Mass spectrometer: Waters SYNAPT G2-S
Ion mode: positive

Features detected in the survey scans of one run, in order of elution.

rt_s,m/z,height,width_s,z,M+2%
706,415.2518,4.6e2,65,-,-
706,231.2523,3.7e2,40,-,-
706,227.1477,3.2e2,53,-,-
710,149.0599,6.1e2,62,-,-
710,327.2031,6.0e2,45,-,-
710,764.2133,6.0e2,212,-,-
710,506.3146,5.8e2,130,-,-
710,266.1585,5.3e2,33,-,-
710,305.1856,4.9e2,40,-,-
710,234.1854,4.2e2,62,-,-
710,225.1596,4.2e2,45,-,-
710,427.3886,4.0e2,57,-,-
714,252.1706,1.1e3,244,-,-
714,346.3094,7.9e2,373,-,-
714,537.1643,7.7e2,85,-,-
714,214.1370,7.5e2,64,-,-
714,130.0504,6.8e2,20,-,-
714,283.0545,6.0e2,21,-,-
714,401.2330,5.7e2,28,-,-
714,477.3042,5.7e2,57,-,-
714,236.1640,5.0e2,89,-,-
714,112.8963,5.0e2,57,-,-
714,239.1495,4.6e2,32,-,-
714,178.0052,4.6e2,35,-,-
714,476.3062,4.3e2,90,-,-
714,353.2042,4.1e2,20,-,-
714,225.1280,3.8e2,42,-,-
714,184.1705,3.6e2,57,-,-
719,613.1805,1.1e3,195,-,-
719,351.0882,6.7e2,57,-,-
719,327.0777,5.6e2,105,-,-
719,167.1544,3.5e2,44,-,-
722,192.8883,1.4e3,232,-,-
722,226.1433,1.3e3,80,-,-
722,371.2261,9.4e2,57,-,-
722,236.1508,7.3e2,53,-,-
722,170.1178,6.6e2,178,-,-
722,252.1942,5.6e2,110,-,-
722,254.1393,5.6e2,134,-,-
722,105.0339,5.4e2,114,-,-
722,280.1390,5.3e2,40,-,-
722,231.0663,5.2e2,105,-,-
722,752.2323,5.0e2,35,-,-
722,223.0637,4.3e2,105,-,-
722,224.0942,3.7e2,49,-,-
722,365.2758,3.5e2,17,-,-
722,211.9127,3.4e2,42,-,-
726,139.0505,1.0e3,105,-,-
726,228.1015,5.2e2,28,-,-
726,209.9145,4.9e2,89,-,-
726,285.0040,4.0e2,52,-,-
726,227.2005,3.4e2,40,-,-
726,208.1327,3.3e2,42,-,-
731,182.0815,5.2e2,114,-,-
731,237.1603,5.0e2,110,-,-
731,180.1020,4.7e2,82,-,-
731,196.8826,4.3e2,37,-,-
731,125.0600,3.9e2,114,-,-
734,176.8757,7.8e2,69,-,-
734,120.9826,5.8e2,154,-,-
734,325.2102,5.4e2,37,-,-
734,280.0988,5.1e2,25,-,-
734,459.4733,4.1e2,28,-,-
734,198.9177,4.0e2,57,-,-
734,309.1653,3.9e2,60,-,-
739,134.1179,1.3e3,171,-,-
739,283.1745,7.7e2,49,-,-
739,212.1651,6.8e2,49,-,-
739,413.2644,6.7e2,163,-,-
739,371.0641,4.8e2,191,-,-
739,178.1236,4.2e2,37,-,-
739,182.9856,3.4e2,28,-,-
742,307.2012,8.1e2,184,-,-
742,102.0554,6.8e2,20,-,-
742,346.3125,6.5e2,65,-,-
742,210.1855,5.7e2,150,-,-
742,292.1907,5.3e2,25,-,-
742,399.2482,4.6e2,179,-,-
742,250.1915,4.3e2,28,-,-
747,130.0500,7.9e2,15,-,-
747,171.1481,7.8e2,42,-,-
747,154.0867,7.0e2,216,-,-
747,538.1621,5.9e2,171,-,-
747,556.4382,5.4e2,85,-,-
747,130.0868,3.6e2,49,-,-
751,647.1798,1.5e3,20,-,-
751,343.1236,1.3e3,20,-,-
751,504.1894,1.0e3,20,-,-
751,446.1326,8.6e2,110,-,-
751,247.0629,8.2e2,28,-,-
751,272.1714,5.5e2,69,-,-
751,331.1895,5.2e2,72,-,-
751,135.0811,3.7e2,24,-,-
751,344.2979,3.3e2,25,-,-
751,195.1110,3.1e2,42,-,-
754,601.3328,8.7e2,40,-,-
754,249.1961,5.0e2,85,-,-
754,327.0795,4.9e2,77,-,-
754,163.0753,4.9e2,154,-,-
754,430.1604,4.6e2,97,-,-
754,361.0223,4.5e2,77,-,-
754,172.9745,3.4e2,65,-,-
759,127.0733,9.3e2,333,-,-
759,253.1425,6.8e2,97,-,-
759,157.0431,4.0e2,94,-,-
759,149.0966,3.4e2,82,-,-
759,167.1184,2.6e2,33,-,-
763,121.0400,9.2e2,89,-,-
763,235.9125,7.4e2,73,-,-
763,206.1386,6.3e2,72,-,-
767,307.2040,6.9e2,25,-,-
767,375.9979,6.6e2,72,-,-
767,175.1329,5.9e2,227,-,-
767,550.3406,4.7e2,40,-,-
767,384.0612,4.1e2,82,-,-
767,495.0222,4.0e2,37,-,-
767,302.1057,3.8e2,37,-,-
771,158.9513,1.1e3,82,-,-
771,250.0922,8.7e2,28,-,-
771,285.0006,6.1e2,53,-,-
771,325.2124,6.0e2,97,-,-
771,288.0876,5.0e2,60,-,-
771,750.5202,4.6e2,114,-,-
771,349.0740,4.4e2,90,-,-
776,371.0995,6.2e2,49,-,-
776,332.9521,4.4e2,37,-,-
776,238.1782,4.3e2,25,-,-
776,191.0196,3.8e2,20,-,-
776,234.1850,3.8e2,60,-,-
779,146.9814,8.6e2,32,-,-
779,309.1875,5.9e2,49,-,-
779,196.8826,5.0e2,37,-,-
779,231.2517,3.9e2,105,-,-
779,183.1146,3.2e2,33,-,-
783,212.9882,6.0e2,227,-,-
783,164.0926,5.2e2,178,-,-
783,600.4652,4.4e2,53,-,-
783,169.9941,4.0e2,28,-,-
783,286.3104,3.1e2,53,-,-
787,182.9879,6.9e2,37,-,-
787,693.1762,4.7e2,49,-,-
787,195.1131,4.0e2,50,-,-
787,164.1070,4.0e2,42,-,-
791,307.0475,1.2e3,171,-,-
791,663.4415,7.2e2,65,-,-
791,283.0123,6.0e2,264,-,-
791,479.0489,5.1e2,150,-,-
791,209.2009,4.9e2,80,-,-
791,219.1868,4.6e2,102,-,-
791,184.1687,4.5e2,44,-,-
791,441.2974,4.2e2,49,-,-
791,209.9151,4.1e2,53,-,-
796,323.1951,9.4e2,182,-,-
796,170.1294,7.8e2,105,-,-
796,309.1771,7.2e2,82,-,-
796,180.1022,5.9e2,57,-,-
796,311.2046,5.0e2,35,-,-
796,801.2461,4.7e2,73,-,-
796,176.1066,3.8e2,105,-,-
796,295.1866,3.7e2,41,-,-
796,250.1804,3.4e2,32,-,-
799,265.0012,1.3e3,171,-,-
799,240.9648,1.3e3,179,-,-
799,176.8759,7.3e2,32,-,-
799,710.2026,6.4e2,263,-,-
799,236.9291,5.7e2,60,-,-
799,144.1025,4.9e2,32,-,-
799,689.1888,4.9e2,28,-,-
799,477.2969,4.7e2,147,-,-
799,752.2356,4.2e2,28,-,-
799,326.9678,4.2e2,49,-,-
799,269.2648,3.9e2,45,-,-
799,152.0710,3.1e2,73,-,-
804,445.2621,7.5e2,122,-,-
804,376.0979,4.0e2,57,-,-
804,139.9516,3.9e2,44,-,-
804,452.9749,2.9e2,33,-,-
804,400.9849,2.7e2,33,-,-
808,216.9286,1.1e3,171,-,-
808,181.1590,8.5e2,94,-,-
808,348.3249,7.1e2,105,-,-
808,489.2923,3.8e2,28,-,-
808,254.9755,3.5e2,50,-,-
811,836.2466,1.2e3,41,-,-
811,296.2942,7.0e2,284,-,-
811,322.2112,6.7e2,167,-,-
811,179.0006,3.9e2,45,-,-
816,296.1696,1.3e3,186,-,-
816,233.9549,1.1e3,196,-,-
816,198.9183,7.4e2,139,-,-
816,751.2125,5.3e2,20,-,-
816,120.9825,5.1e2,122,-,-
819,763.2211,6.8e2,33,-,-
819,103.0759,6.4e2,316,-,-
819,178.0042,4.8e2,85,-,-
819,188.0038,4.3e2,57,-,-
819,292.1892,4.1e2,48,-,-
819,197.1287,3.3e2,44,-,-
824,209.1661,1.3e3,105,-,-
824,265.0353,1.2e3,159,-,-
